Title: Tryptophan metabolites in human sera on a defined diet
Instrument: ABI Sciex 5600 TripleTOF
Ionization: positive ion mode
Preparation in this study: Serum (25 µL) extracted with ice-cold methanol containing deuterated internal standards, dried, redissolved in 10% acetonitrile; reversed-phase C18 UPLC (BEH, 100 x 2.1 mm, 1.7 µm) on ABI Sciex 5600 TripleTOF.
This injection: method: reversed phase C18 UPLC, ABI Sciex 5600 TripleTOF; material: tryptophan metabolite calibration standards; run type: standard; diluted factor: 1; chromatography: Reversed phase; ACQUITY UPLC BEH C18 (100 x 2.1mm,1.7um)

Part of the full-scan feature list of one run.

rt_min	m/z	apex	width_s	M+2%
9.51	220.139	1.9e2	16	-
9.51	102.962	1.8e2	14	-
9.51	91.061	1.8e2	14	-
9.51	158.170	1.7e2	14	-
9.51	176.992	1.6e2	7	-
9.51	371.149	1.5e2	21	-
9.51	121.040	1.4e2	18	-
9.51	185.134	1.4e2	21	-
9.51	136.125	1.4e2	60	-
9.51	155.102	1.4e2	16	-
9.51	167.123	1.3e2	21	-
9.51	150.143	1.3e2	106	-
9.51	187.979	1.2e2	9	-
9.51	258.127	1.1e2	18	-
9.51	108.971	1.1e2	57	-
9.51	171.166	1.0e2	32	-
9.51	167.088	1.0e2	9	-
9.51	112.086	1.0e2	23	-
9.51	177.110	9.2e1	9	-
9.51	143.949	8.3e1	55	-
9.51	253.211	8.2e1	14	-
9.51	86.948	8.0e1	11	-
9.51	212.906	7.5e1	28	-
9.55	101.950	2.2e2	21	-
9.55	234.009	1.1e2	18	-
9.55	160.977	1.1e2	18	-
9.55	183.122	9.3e1	23	-
9.55	72.085	7.0e1	30	-
9.55	192.970	6.1e1	23	-
9.58	125.998	2.1e2	18	-
9.58	165.106	1.8e2	12	-
9.58	191.956	1.8e2	16	-
9.58	129.081	1.7e2	9	-
9.58	393.347	1.7e2	14	-
9.58	341.136	1.6e2	18	-
9.58	268.133	1.6e2	16	-
9.58	128.079	1.5e2	16	-
9.58	185.003	1.3e2	23	-
9.58	189.148	1.2e2	21	-
9.58	118.949	1.2e2	21	-
